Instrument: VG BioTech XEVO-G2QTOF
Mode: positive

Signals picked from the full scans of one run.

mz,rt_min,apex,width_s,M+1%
268.943,12.77,4.2e2,1,-
132.137,12.77,4.0e2,1,-
142.086,12.78,1.0e3,1,-
433.145,12.78,9.1e2,1,-
249.044,12.78,8.9e2,0,-
99.969,12.78,8.5e2,1,-
190.980,12.78,8.2e2,1,-
411.102,12.78,7.8e2,1,-
949.631,12.78,7.0e2,1,-
73.531,12.78,6.9e2,1,-
950.608,12.78,6.8e2,1,-
137.964,12.78,6.5e2,4,-
949.595,12.78,6.2e2,1,-
249.124,12.78,6.2e2,1,-
337.087,12.78,6.2e2,1,-
147.076,12.78,5.9e2,2,-
393.060,12.78,5.6e2,1,-
180.003,12.78,5.6e2,1,-
335.075,12.78,5.2e2,1,-
425.159,12.78,7.3e2,1,-
392.041,12.78,6.0e2,1,-
116.071,12.78,5.6e2,1,-
200.131,12.78,4.8e2,1,-
399.048,12.78,4.4e2,1,-
204.062,12.78,4.2e2,1,-
127.037,12.78,8.4e2,1,-
183.962,12.78,7.5e2,1,-
145.047,12.78,6.7e2,1,-
355.929,12.78,4.8e2,2,-
465.165,12.78,3.7e2,1,-
343.924,12.78,8.1e2,1,-
138.054,12.78,6.8e2,1,-
399.041,12.78,5.7e2,1,-
449.097,12.78,4.9e2,1,-
221.993,12.78,4.0e2,1,-
648.220,12.78,3.8e2,2,-
447.043,12.78,9.7e2,1,-
203.563,12.78,9.6e2,1,-
449.106,12.78,7.1e2,2,-
337.272,12.78,6.0e2,2,-
85.028,12.78,5.4e2,2,-
282.997,12.78,4.9e2,1,-
145.050,12.78,4.6e2,1,-
221.537,12.78,4.2e2,1,-
220.538,12.79,9.9e2,1,-
94.546,12.79,5.0e2,2,-
304.892,12.79,4.4e2,1,-
382.917,12.79,4.4e2,1,-
449.121,12.79,4.2e2,2,-
95.044,12.79,3.6e2,1,-
160.026,12.79,6.0e2,1,-
225.989,12.79,5.2e2,0,-
200.024,12.79,9.1e2,1,-
195.989,12.79,7.9e2,1,-
127.040,12.79,7.6e2,1,-
353.082,12.79,4.5e2,1,-
125.974,12.79,3.9e2,1,-
160.102,12.79,6.0e2,1,-
73.532,12.79,5.8e2,1,-
160.092,12.79,5.3e2,1,-
125.988,12.79,4.7e2,0,-
110.521,12.79,3.8e2,1,-
181.989,12.79,1.1e3,2,-
293.887,12.79,1.0e3,1,-
148.060,12.79,1.0e3,3,-
98.963,12.79,4.7e2,1,-
114.016,12.80,8.0e2,3,-
257.940,12.80,6.1e2,1,-
153.958,12.80,5.6e2,2,-
92.004,12.80,5.4e2,2,-
132.531,12.80,9.7e2,1,-
109.521,12.80,6.3e2,3,-
117.960,12.80,5.9e2,2,-
158.965,12.80,4.4e2,1,-
89.008,12.80,4.2e2,3,-
332.912,12.80,3.6e2,1,-
174.956,12.80,9.5e2,2,-
284.909,12.80,5.6e2,1,-
182.022,12.80,5.4e2,1,-
92.503,12.80,5.3e2,2,-
113.517,12.80,4.0e2,1,-
226.012,12.80,4.0e2,1,-
113.965,12.80,3.8e2,3,-
154.967,12.80,9.9e2,3,-
158.986,12.80,9.4e2,2,-
91.008,12.80,6.8e2,1,-
169.976,12.80,5.6e2,2,-
138.983,12.80,4.4e2,1,-
89.506,12.80,9.5e2,1,-
167.019,12.80,6.0e2,1,-
256.913,12.80,4.9e2,0,-
100.510,12.80,4.5e2,1,-
99.512,12.80,7.6e2,2,-
167.009,12.80,5.5e2,1,-
143.980,12.80,5.1e2,2,-
289.980,12.80,4.8e2,1,-
167.014,12.81,9.4e2,1,-
201.977,12.81,9.3e2,1,-
125.985,12.81,6.6e2,1,-
144.984,12.81,5.3e2,2,-
